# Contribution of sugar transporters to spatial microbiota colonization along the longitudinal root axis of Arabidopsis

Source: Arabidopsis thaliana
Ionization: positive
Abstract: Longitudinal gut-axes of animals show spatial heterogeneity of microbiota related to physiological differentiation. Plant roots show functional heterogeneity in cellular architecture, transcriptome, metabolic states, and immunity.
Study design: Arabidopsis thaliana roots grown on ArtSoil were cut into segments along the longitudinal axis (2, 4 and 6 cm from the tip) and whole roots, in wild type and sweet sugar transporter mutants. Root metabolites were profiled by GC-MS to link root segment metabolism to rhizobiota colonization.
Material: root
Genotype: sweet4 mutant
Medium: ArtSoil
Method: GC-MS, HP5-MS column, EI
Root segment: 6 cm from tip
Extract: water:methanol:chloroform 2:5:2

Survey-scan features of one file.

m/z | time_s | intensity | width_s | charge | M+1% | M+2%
139.1 | 667 | 3.4e4 | 2 | 1 | 11 | 28
174.1 | 669 | 2.8e4 | 2 | 1 | 23 | 9
306.2 | 672 | 6.6e4 | 2 | 1 | 29 | 15
102.1 | 672 | 2.5e4 | 2 | - | - | -
176.1 | 673 | 3.4e4 | 2 | 1 | 15 | 10
217.1 | 674 | 3.1e4 | 2 | - | - | -
232.1 | 675 | 4.5e5 | 2 | 1 | 20 | 9
218.1 | 675 | 8.8e4 | 2 | 1 | 19 | 8
100.1 | 675 | 7.0e4 | 2 | 1 | 13 | -
202.0 | 675 | 3.7e4 | 2 | 1 | 21 | 27
73.1 | 675 | 2.6e5 | 3 | 1 | 10 | -
188.1 | 675 | 3.5e4 | 2 | - | - | -
156.1 | 676 | 7.3e5 | 2 | 1 | 14 | 5
258.1 | 676 | 7.9e4 | 2 | 1 | 22 | 10
230.1 | 676 | 6.2e4 | 2 | 1 | 21 | -
84.0 | 677 | 4.7e4 | 2 | - | - | -
147.1 | 679 | 2.8e5 | 2 | 1 | 16 | 9
73.1 | 679 | 1.8e5 | 2 | 1 | 10 | -
86.0 | 679 | 5.1e4 | 2 | - | - | -
216.1 | 679 | 3.4e4 | 2 | 1 | 22 | 12
100.0 | 679 | 3.2e4 | 2 | - | - | -
172.1 | 679 | 2.6e4 | 2 | - | - | -
174.1 | 680 | 7.2e5 | 2 | 1 | 19 | 8
304.2 | 680 | 2.2e5 | 2 | 1 | 29 | 14
246.1 | 680 | 3.5e4 | 2 | 1 | 25 | 10
143.0 | 680 | 3.1e4 | 2 | - | - | -
117.0 | 683 | 3.2e4 | 2 | 1 | 11 | 10
173.1 | 683 | 6.4e4 | 2 | - | - | -
155.1 | 683 | 5.1e4 | 2 | - | - | -
97.1 | 683 | 5.0e4 | 2 | 1 | 10 | 21
314.1 | 684 | 4.7e4 | 2 | 1 | 28 | 14
263.2 | 688 | 1.3e5 | 2 | 1 | 23 | 7
221.1 | 697 | 7.6e4 | 2 | 1 | 24 | 13
383.2 | 707 | 2.4e4 | 2 | 1 | 31 | 12
148.1 | 708 | 2.6e5 | 2 | 1 | 16 | -
174.1 | 708 | 1.1e5 | 2 | 1 | 14 | 5
133.1 | 708 | 2.4e4 | 2 | - | - | -
159.1 | 715 | 3.3e4 | 2 | 1 | 15 | 8
117.0 | 716 | 3.3e4 | 2 | - | - | -
306.1 | 716 | 3.2e4 | 2 | - | - | -
205.1 | 716 | 3.1e4 | 2 | 1 | 19 | -
342.2 | 722 | 4.1e4 | 2 | 1 | 32 | 16
239.0 | 722 | 2.8e4 | 2 | 1 | 21 | 11
129.1 | 730 | 2.4e4 | 2 | - | - | -
246.1 | 731 | 3.7e5 | 2 | 1 | 22 | 9
73.1 | 731 | 1.3e5 | 2 | 1 | 11 | -
128.1 | 731 | 7.5e4 | 2 | - | - | -
156.1 | 731 | 5.5e4 | 2 | 1 | 18 | 17
230.1 | 731 | 3.8e4 | 2 | 1 | 20 | 13
348.2 | 731 | 2.8e4 | 2 | 1 | 30 | 15
84.0 | 731 | 2.4e4 | 2 | 1 | 14 | -
61.0 | 736 | 5.1e4 | 2 | - | - | -
218.1 | 736 | 3.5e4 | 2 | 1 | 20 | 10
69.0 | 736 | 2.7e4 | 63 | - | - | -
110.1 | 736 | 2.4e4 | 2 | 1 | 13 | -
96.1 | 737 | 7.5e4 | 2 | - | - | -
138.1 | 737 | 3.0e4 | 2 | 1 | 12 | -
185.1 | 737 | 2.7e4 | 2 | 1 | 13 | 7
174.1 | 741 | 2.6e4 | 2 | 1 | 21 | 9
355.1 | 750 | 1.0e5 | 2 | 1 | 34 | 24
221.1 | 750 | 4.1e4 | 2 | 1 | 22 | 13
281.1 | 750 | 3.3e4 | 2 | 1 | 29 | 19
401.0 | 750 | 2.5e4 | 2 | 1 | 36 | 25
73.1 | 760 | 1.8e5 | 2 | 1 | 12 | -
116.1 | 760 | 1.2e5 | 2 | - | - | -
231.1 | 760 | 1.1e5 | 2 | 1 | 23 | 11
132.1 | 760 | 6.3e4 | 2 | - | - | -
188.1 | 760 | 5.6e4 | 2 | - | - | -
141.1 | 760 | 5.4e4 | 2 | 1 | 16 | 11
131.0 | 760 | 3.1e4 | 2 | - | - | -
218.1 | 760 | 2.6e4 | 2 | 1 | 24 | 12
117.1 | 760 | 3.8e4 | 2 | - | - | -
103.0 | 769 | 3.6e4 | 2 | 1 | 13 | -
217.1 | 769 | 3.4e4 | 2 | 1 | 21 | 12
173.1 | 771 | 4.4e4 | 2 | 1 | 16 | 8
156.1 | 771 | 3.0e4 | 2 | - | - | -
155.1 | 772 | 2.4e4 | 2 | - | - | -
268.1 | 774 | 4.3e4 | 2 | 1 | 23 | 12
199.1 | 774 | 3.7e4 | 2 | 1 | 18 | 6
277.2 | 775 | 2.7e4 | 2 | 1 | 24 | -
100.1 | 781 | 5.9e4 | 2 | 1 | 10 | -
73.1 | 782 | 9.7e4 | 2 | - | - | -
217.1 | 782 | 7.5e4 | 2 | 1 | 23 | 10
204.1 | 782 | 7.9e4 | 1 | 1 | 23 | 10
221.1 | 784 | 5.1e4 | 2 | 1 | 23 | 14
217.1 | 795 | 2.3e5 | 2 | - | - | -
73.1 | 795 | 2.1e5 | 2 | 1 | 12 | -
218.1 | 795 | 6.2e4 | 2 | - | - | -
204.1 | 795 | 4.8e4 | 2 | - | - | -
227.1 | 795 | 4.6e4 | 1 | 1 | 23 | 28
203.1 | 795 | 4.4e4 | 2 | - | - | -
133.0 | 795 | 2.5e4 | 2 | - | - | -
205.1 | 795 | 1.2e5 | 2 | 1 | 21 | 12
319.2 | 795 | 1.0e5 | 2 | 1 | 30 | 15
103.0 | 795 | 9.3e4 | 2 | 1 | 13 | 7
129.0 | 795 | 7.9e4 | 2 | - | - | -
307.2 | 795 | 6.8e4 | 2 | 1 | 27 | 13
117.0 | 795 | 4.7e4 | 2 | - | - | -
189.1 | 795 | 4.7e4 | 2 | - | - | -
219.1 | 795 | 2.5e4 | 2 | 1 | 19 | 30
130.0 | 796 | 3.9e4 | 3 | - | - | -
186.1 | 796 | 2.9e5 | 2 | 1 | 13 | -
155.0 | 796 | 2.7e5 | 2 | 1 | 20 | -
128.0 | 796 | 1.7e5 | 2 | - | - | -
171.0 | 796 | 1.0e5 | 2 | 1 | 15 | 3
146.1 | 796 | 8.0e4 | 2 | - | - | -
101.0 | 796 | 6.7e4 | 2 | - | - | -
127.0 | 796 | 4.2e4 | 3 | - | - | -
77.0 | 796 | 4.1e4 | 3 | - | - | -
102.0 | 796 | 3.5e4 | 2 | - | - | -
154.0 | 796 | 2.6e4 | 2 | - | - | -
174.1 | 797 | 3.7e4 | 2 | 1 | 21 | 10
117.0 | 805 | 2.8e4 | 2 | 1 | 16 | -
129.1 | 809 | 3.0e4 | 4 | - | - | -
171.1 | 810 | 2.4e4 | 2 | - | - | -
217.1 | 811 | 8.2e4 | 2 | - | - | -
333.1 | 811 | 4.6e4 | 2 | - | - | -
292.1 | 811 | 4.2e4 | 2 | 1 | 30 | 15
103.0 | 811 | 3.9e4 | 3 | 1 | 11 | -
205.1 | 811 | 7.1e4 | 2 | 1 | 20 | 19
299.1 | 812 | 7.0e4 | 2 | 1 | 24 | -
357.1 | 812 | 6.8e4 | 1 | 1 | 27 | 15
156.1 | 813 | 6.4e5 | 2 | 1 | 15 | 5
155.1 | 813 | 2.8e5 | 2 | - | - | -
245.1 | 813 | 2.0e5 | 2 | 1 | 24 | 10
75.0 | 813 | 1.0e5 | 3 | - | - | -
203.1 | 813 | 8.3e4 | 2 | - | - | -
131.0 | 813 | 5.6e4 | 2 | - | - | -
347.2 | 813 | 5.2e4 | 2 | 1 | 29 | 16
128.1 | 813 | 5.2e4 | 2 | - | - | -
229.1 | 813 | 3.4e4 | 2 | - | - | -
145.1 | 813 | 3.3e4 | 2 | - | - | -
126.1 | 813 | 2.8e4 | 2 | - | - | -
100.1 | 813 | 2.7e4 | 2 | - | - | -
114.1 | 813 | 2.5e4 | 2 | - | - | -
227.1 | 813 | 2.5e4 | 2 | - | - | -
73.1 | 814 | 3.3e5 | 2 | 1 | 13 | -
133.0 | 814 | 3.0e4 | 4 | - | - | -
232.1 | 814 | 5.0e4 | 2 | 1 | 27 | 10
217.1 | 814 | 4.6e5 | 1 | 1 | 26 | 11
450.3 | 814 | 4.0e4 | 1 | 1 | 38 | 22
305.1 | 814 | 2.6e4 | 2 | 1 | 32 | -
191.1 | 814 | 2.6e4 | 2 | 1 | 19 | 12
292.1 | 825 | 6.2e4 | 2 | 1 | 28 | 16
217.1 | 825 | 3.8e4 | 2 | 1 | 22 | 14
103.1 | 825 | 2.6e4 | 2 | 1 | 12 | -
334.2 | 831 | 3.9e4 | 2 | 1 | 31 | 16
73.1 | 833 | 1.1e5 | 2 | - | - | -
429.1 | 833 | 1.0e5 | 2 | 1 | 41 | 29
221.1 | 833 | 5.6e4 | 2 | 1 | 25 | 15
355.1 | 833 | 5.4e4 | 2 | 1 | 37 | 27
341.0 | 833 | 3.7e4 | 2 | 1 | 34 | 25
281.0 | 833 | 2.8e4 | 2 | 1 | 31 | 18
204.1 | 838 | 6.5e4 | 2 | 1 | 21 | 9
191.1 | 838 | 3.3e4 | 2 | 1 | 17 | -
273.1 | 840 | 2.3e5 | 2 | 1 | 22 | 10
73.1 | 840 | 1.6e5 | 3 | 1 | 10 | -
347.1 | 841 | 5.7e4 | 2 | 1 | 30 | 17
363.2 | 841 | 5.2e4 | 2 | 1 | 32 | 15
375.1 | 841 | 5.2e4 | 2 | 1 | 30 | 16
211.0 | 841 | 3.1e4 | 2 | 1 | 16 | 18
258.2 | 845 | 2.8e4 | 2 | 1 | 23 | 7
117.0 | 845 | 2.9e4 | 4 | - | - | -
285.2 | 845 | 2.7e4 | 2 | 1 | 23 | 7
129.0 | 857 | 4.3e4 | 2 | - | - | -
73.1 | 857 | 2.6e5 | 2 | 1 | 10 | -
173.0 | 857 | 1.6e5 | 2 | 1 | 15 | 7
157.0 | 857 | 1.2e5 | 2 | 1 | 14 | 6
316.1 | 857 | 1.0e5 | 2 | 1 | 25 | 10
290.1 | 857 | 5.1e4 | 2 | 1 | 26 | 13
133.0 | 857 | 3.2e4 | 2 | - | - | -
245.1 | 861 | 1.3e5 | 4 | 1 | 23 | 10
221.1 | 863 | 5.0e4 | 2 | 1 | 23 | 14
129.0 | 866 | 3.8e4 | 2 | - | - | -
228.1 | 866 | 7.1e4 | 2 | 1 | 20 | 6
213.1 | 866 | 3.1e4 | 2 | 1 | 20 | -
173.0 | 870 | 4.3e4 | 2 | 1 | 18 | 8
157.0 | 870 | 3.0e4 | 2 | 1 | 16 | -
316.1 | 870 | 2.4e4 | 2 | 1 | 25 | 12
103.0 | 872 | 3.4e4 | 3 | - | - | -
307.2 | 872 | 2.8e4 | 3 | 1 | 29 | 14
217.1 | 875 | 9.6e4 | 2 | 1 | 23 | -
205.1 | 875 | 8.1e4 | 2 | 1 | 21 | 14
275.1 | 875 | 5.4e4 | 2 | 1 | 26 | 22
103.1 | 875 | 4.6e4 | 3 | 1 | 12 | -
219.1 | 875 | 3.9e4 | 2 | - | - | -
292.1 | 875 | 3.9e4 | 2 | 1 | 32 | 15
247.1 | 875 | 3.5e4 | 2 | 1 | 24 | 10
129.0 | 875 | 3.4e4 | 2 | - | - | -
305.1 | 875 | 2.8e4 | 2 | 1 | 33 | -
220.1 | 875 | 2.5e4 | 2 | - | - | -
157.0 | 875 | 3.4e4 | 2 | - | - | -
319.2 | 875 | 3.1e4 | 2 | 1 | 31 | 18
204.1 | 875 | 2.8e4 | 2 | - | - | -
131.0 | 875 | 3.8e4 | 3 | - | - | -
133.0 | 875 | 3.3e4 | 2 | - | - | -
117.0 | 875 | 2.5e4 | 2 | - | - | -
73.1 | 876 | 5.1e5 | 2 | 1 | 10 | -
188.1 | 876 | 2.0e5 | 1 | - | - | -
187.1 | 876 | 1.5e5 | 1 | - | - | -
243.1 | 876 | 1.2e5 | 2 | 1 | 24 | -
189.1 | 876 | 1.2e5 | 2 | - | - | -
100.0 | 876 | 1.1e5 | 2 | - | - | -
201.1 | 876 | 8.5e4 | 1 | - | - | -
261.1 | 876 | 7.5e4 | 2 | 1 | 29 | 16
171.1 | 876 | 5.7e4 | 2 | - | - | -
146.1 | 876 | 5.6e4 | 2 | - | - | -
173.1 | 876 | 4.4e4 | 2 | - | - | -
245.1 | 876 | 3.8e4 | 2 | - | - | -
130.0 | 876 | 3.8e4 | 2 | - | - | -
190.1 | 876 | 3.1e4 | 2 | - | - | -
174.0 | 876 | 2.8e4 | 2 | - | - | -
172.1 | 876 | 2.7e4 | 2 | - | - | -
317.1 | 876 | 2.6e4 | 2 | - | - | -
72.1 | 876 | 2.6e4 | 2 | - | - | -
331.2 | 876 | 5.6e5 | 1 | 1 | 30 | 16
431.2 | 876 | 1.5e5 | 2 | 1 | 39 | 22
446.2 | 876 | 1.4e5 | 2 | 1 | 39 | 21
316.1 | 876 | 6.4e4 | 1 | - | - | -
357.1 | 876 | 5.1e4 | 2 | 1 | 39 | 26
356.2 | 876 | 4.0e4 | 2 | - | - | -
330.2 | 876 | 3.8e4 | 1 | - | - | -
258.1 | 876 | 3.0e4 | 1 | - | - | -
518.3 | 878 | 4.2e4 | 2 | 1 | 49 | -
428.2 | 878 | 2.7e4 | 2 | 1 | 44 | 25
204.1 | 882 | 6.3e5 | 2 | - | - | -
133.0 | 882 | 1.6e5 | 2 | 1 | 15 | -
205.1 | 885 | 1.1e6 | 2 | 1 | 20 | 10
73.1 | 885 | 9.8e5 | 2 | 1 | 9 | 10
147.1 | 885 | 8.1e5 | 2 | 1 | 16 | 10
217.1 | 885 | 4.9e5 | 2 | 1 | 24 | 10
103.1 | 885 | 2.3e5 | 2 | 1 | 10 | 18
157.1 | 885 | 2.0e5 | 2 | 1 | 18 | 10
129.1 | 885 | 1.8e5 | 2 | - | - | -
189.1 | 885 | 1.2e5 | 2 | - | - | -
305.1 | 885 | 5.7e4 | 2 | - | - | -
89.1 | 885 | 5.1e4 | 2 | 1 | 11 | 7
131.0 | 885 | 4.6e4 | 2 | - | - | -
130.1 | 885 | 4.1e4 | 2 | - | - | -
262.1 | 885 | 4.0e4 | 2 | 1 | 26 | 11
190.1 | 885 | 3.2e4 | 2 | - | - | -
143.0 | 885 | 2.5e4 | 2 | - | - | -
100.0 | 885 | 2.4e4 | 2 | - | - | -
319.2 | 885 | 1.7e6 | 2 | 1 | 31 | 15
160.1 | 885 | 6.1e5 | 2 | 1 | 17 | 5
229.1 | 885 | 1.5e5 | 2 | - | - | -
117.0 | 885 | 1.5e5 | 2 | 1 | 11 | 9
191.1 | 885 | 6.9e4 | 2 | 1 | 19 | 9
291.1 | 885 | 6.7e4 | 2 | 1 | 31 | 18
307.1 | 885 | 6.5e4 | 2 | 1 | 28 | 13
231.1 | 885 | 5.9e4 | 2 | - | - | -
277.1 | 885 | 5.1e4 | 2 | - | - | -
364.2 | 885 | 4.9e4 | 2 | - | - | -
230.1 | 885 | 4.3e4 | 2 | - | - | -
201.1 | 885 | 4.2e4 | 2 | - | - | -
274.1 | 885 | 4.0e4 | 2 | - | - | -
216.1 | 885 | 3.5e4 | 2 | - | - | -
233.1 | 885 | 3.3e4 | 2 | - | - | -
163.1 | 885 | 3.2e4 | 2 | 1 | 16 | 9
221.1 | 885 | 2.9e4 | 2 | 1 | 24 | 14
365.2 | 885 | 2.4e4 | 2 | - | - | -
174.1 | 888 | 8.4e4 | 2 | 1 | 19 | 9
317.2 | 888 | 5.5e4 | 2 | 1 | 34 | -
156.1 | 888 | 5.1e4 | 2 | - | - | -
73.1 | 894 | 2.2e5 | 2 | 1 | 10 | -
160.1 | 894 | 9.0e4 | 2 | 1 | 20 | 5
103.1 | 894 | 7.0e4 | 2 | 1 | 11 | 10
157.0 | 894 | 3.5e4 | 2 | 1 | 17 | 13
133.0 | 894 | 3.2e4 | 2 | - | - | -
229.1 | 894 | 2.6e4 | 2 | - | - | -
204.1 | 894 | 2.4e4 | 2 | - | - | -
319.2 | 894 | 2.6e5 | 2 | 1 | 30 | 15
205.1 | 894 | 2.0e5 | 2 | 1 | 20 | 12
217.1 | 894 | 8.0e4 | 2 | - | - | -
129.0 | 894 | 3.5e4 | 2 | - | - | -
117.0 | 894 | 3.0e4 | 3 | - | - | -
218.1 | 897 | 1.1e5 | 2 | 1 | 20 | 9
374.1 | 904 | 6.5e4 | 2 | 1 | 31 | 16
73.1 | 908 | 1.3e5 | 2 | 1 | 10 | -
281.0 | 908 | 1.2e5 | 2 | 1 | 31 | 17
221.1 | 908 | 7.3e4 | 2 | 1 | 24 | 14
355.1 | 908 | 5.1e4 | 2 | 1 | 36 | 24
429.1 | 908 | 5.1e4 | 2 | 1 | 44 | 29
503.2 | 908 | 5.1e4 | 2 | 1 | 52 | -
341.0 | 908 | 4.0e4 | 2 | 1 | 33 | 24
207.0 | 908 | 3.6e4 | 2 | 1 | 22 | 13
415.1 | 908 | 2.4e4 | 2 | 1 | 40 | 28
217.1 | 920 | 4.1e4 | 2 | 1 | 24 | 14
204.1 | 920 | 1.0e5 | 2 | 1 | 23 | 10
191.1 | 920 | 5.1e4 | 2 | 1 | 17 | 10
73.1 | 933 | 1.8e5 | 3 | 1 | 10 | -
333.1 | 933 | 5.0e4 | 2 | 1 | 36 | 17
103.1 | 933 | 3.8e4 | 2 | 1 | 11 | -
189.0 | 933 | 2.6e4 | 2 | - | - | -
307.1 | 933 | 2.4e4 | 2 | 1 | 24 | 12
292.1 | 933 | 1.4e5 | 2 | 1 | 29 | 15
217.1 | 933 | 1.0e5 | 2 | 1 | 23 | 14
319.2 | 933 | 9.2e4 | 2 | 1 | 31 | 18
205.1 | 933 | 8.3e4 | 2 | 1 | 21 | -
305.1 | 933 | 6.2e4 | 2 | 1 | 35 | -
221.1 | 935 | 3.7e4 | 2 | 1 | 25 | 15
69.1 | 938 | 6.5e4 | 2 | - | - | -
97.1 | 938 | 3.9e4 | 2 | - | - | -
67.0 | 938 | 2.5e4 | 2 | - | - | -
313.3 | 938 | 1.1e6 | 2 | 1 | 24 | 7
117.0 | 938 | 8.6e5 | 2 | 1 | 10 | 5
73.1 | 938 | 5.5e5 | 2 | 1 | 11 | -
132.0 | 938 | 4.7e5 | 2 | - | - | -
75.0 | 938 | 3.8e5 | 2 | 1 | 7 | 7
129.0 | 938 | 3.5e5 | 2 | 1 | 14 | -
145.1 | 938 | 3.0e5 | 2 | 1 | 14 | -
131.0 | 938 | 1.4e5 | 2 | - | - | -
328.3 | 938 | 1.0e5 | 2 | 1 | 28 | 7
133.1 | 938 | 1.0e5 | 2 | - | - | -
201.1 | 938 | 9.7e4 | 2 | 1 | 17 | 8
285.2 | 938 | 5.8e4 | 2 | 1 | 26 | 7
269.2 | 938 | 5.7e4 | 2 | 1 | 26 | -
116.0 | 938 | 4.5e4 | 2 | - | - | -
83.1 | 938 | 4.4e4 | 2 | - | - | -
243.1 | 938 | 3.8e4 | 2 | 1 | 21 | 13
95.1 | 938 | 3.8e4 | 2 | - | - | -
187.1 | 938 | 3.8e4 | 2 | - | - | -
185.1 | 938 | 3.6e4 | 2 | 1 | 16 | -
81.1 | 938 | 3.5e4 | 2 | - | - | -
159.1 | 938 | 3.3e4 | 2 | 1 | 18 | 8
98.1 | 938 | 3.2e4 | 2 | - | - | -
143.0 | 938 | 3.1e4 | 2 | - | - | -
134.0 | 938 | 2.8e4 | 2 | - | - | -
361.2 | 938 | 3.9e4 | 2 | 1 | 35 | 16
189.1 | 956 | 6.3e4 | 2 | 1 | 21 | -
259.1 | 957 | 1.1e5 | 2 | 1 | 22 | -
100.0 | 957 | 3.2e4 | 3 | - | - | -
159.0 | 960 | 1.5e5 | 2 | 1 | 15 | -
227.0 | 960 | 2.6e4 | 2 | 1 | 25 | -
258.1 | 960 | 4.0e5 | 2 | 1 | 22 | 6
243.1 | 960 | 1.2e5 | 2 | 1 | 20 | -
437.2 | 963 | 2.6e4 | 12 | - | - | -
308.2 | 963 | 3.5e4 | 2 | 1 | 33 | 10
307.1 | 965 | 4.3e4 | 5 | - | - | -
207.1 | 965 | 5.0e4 | 5 | 1 | 18 | 12
262.1 | 965 | 3.0e4 | 5 | - | - | -
205.1 | 965 | 1.4e5 | 5 | - | - | -
319.2 | 965 | 8.8e4 | 5 | 1 | 30 | -
322.1 | 965 | 7.4e4 | 5 | 1 | 31 | 19
103.1 | 966 | 1.1e5 | 5 | - | - | -
117.0 | 966 | 4.2e4 | 5 | 1 | 13 | -
157.0 | 966 | 2.4e4 | 4 | - | - | -
149.0 | 966 | 3.5e4 | 8 | 1 | 13 | -
206.1 | 966 | 3.2e4 | 5 | - | - | -
73.1 | 966 | 4.3e5 | 5 | 1 | 9 | -
217.1 | 966 | 4.2e5 | 5 | 1 | 25 | 11
129.0 | 966 | 7.4e4 | 4 | - | - | -
189.1 | 966 | 4.0e4 | 4 | - | - | -
133.0 | 966 | 3.6e4 | 6 | - | - | -
305.1 | 966 | 2.8e4 | 4 | - | - | -
331.2 | 966 | 2.7e4 | 3 | - | - | -
361.2 | 966 | 3.0e5 | 2 | 1 | 32 | 19
204.1 | 966 | 1.7e5 | 2 | - | - | -
169.0 | 966 | 6.6e4 | 2 | 1 | 15 | -
271.1 | 966 | 6.1e4 | 2 | 1 | 24 | -
243.1 | 966 | 5.5e4 | 2 | 1 | 24 | 28
191.1 | 966 | 5.3e4 | 3 | 1 | 20 | 11
305.1 | 974 | 3.8e5 | 2 | 1 | 29 | 15
217.1 | 974 | 3.7e5 | 2 | 1 | 21 | 9
73.1 | 974 | 2.5e5 | 3 | 1 | 9 | -
318.2 | 974 | 2.0e5 | 2 | - | - | -
191.1 | 974 | 1.9e5 | 2 | 1 | 19 | 9
265.1 | 974 | 8.5e4 | 2 | 1 | 27 | -
319.1 | 974 | 8.5e4 | 2 | - | - | -
204.1 | 974 | 8.2e4 | 3 | - | - | -
129.0 | 974 | 4.2e4 | 2 | - | - | -
133.0 | 974 | 3.8e4 | 2 | - | - | -
320.2 | 974 | 3.8e4 | 2 | - | - | -
432.2 | 974 | 3.6e4 | 2 | - | - | -
103.0 | 974 | 3.5e4 | 2 | 1 | 12 | -
367.2 | 974 | 3.2e4 | 2 | 1 | 34 | 25
433.2 | 974 | 3.1e4 | 2 | 1 | 45 | 20
221.1 | 976 | 1.3e5 | 2 | 1 | 26 | 13
355.1 | 976 | 2.6e5 | 2 | 1 | 35 | 23
281.1 | 976 | 1.3e5 | 2 | 1 | 28 | 17
207.0 | 976 | 5.2e4 | 2 | 1 | 20 | 14
429.1 | 976 | 4.0e4 | 2 | 1 | 42 | -
341.0 | 976 | 4.0e4 | 2 | 1 | 33 | 24
415.1 | 976 | 2.6e4 | 2 | 1 | 42 | 29
358.1 | 976 | 3.6e4 | 2 | 1 | 29 | 7
232.1 | 976 | 4.4e4 | 2 | 1 | 26 | 8
319.2 | 986 | 6.2e4 | 2 | 1 | 30 | 15
205.1 | 986 | 3.3e4 | 2 | 1 | 20 | -
217.1 | 1018 | 2.6e4 | 2 | - | - | -
333.1 | 1018 | 7.4e4 | 2 | 1 | 31 | 17
117.0 | 1023 | 7.7e5 | 2 | 1 | 10 | 4
132.0 | 1023 | 4.6e5 | 2 | - | - | -
73.1 | 1023 | 4.5e5 | 2 | 1 | 11 | -
129.0 | 1023 | 3.2e5 | 2 | 1 | 13 | -
75.0 | 1023 | 3.2e5 | 2 | 1 | 7 | 7
145.1 | 1023 | 3.1e5 | 2 | 1 | 14 | -
131.0 | 1023 | 1.1e5 | 2 | - | - | -
201.1 | 1023 | 1.1e5 | 2 | - | - | -
133.1 | 1023 | 1.0e5 | 2 | - | - | -
69.1 | 1023 | 6.4e4 | 2 | - | - | -
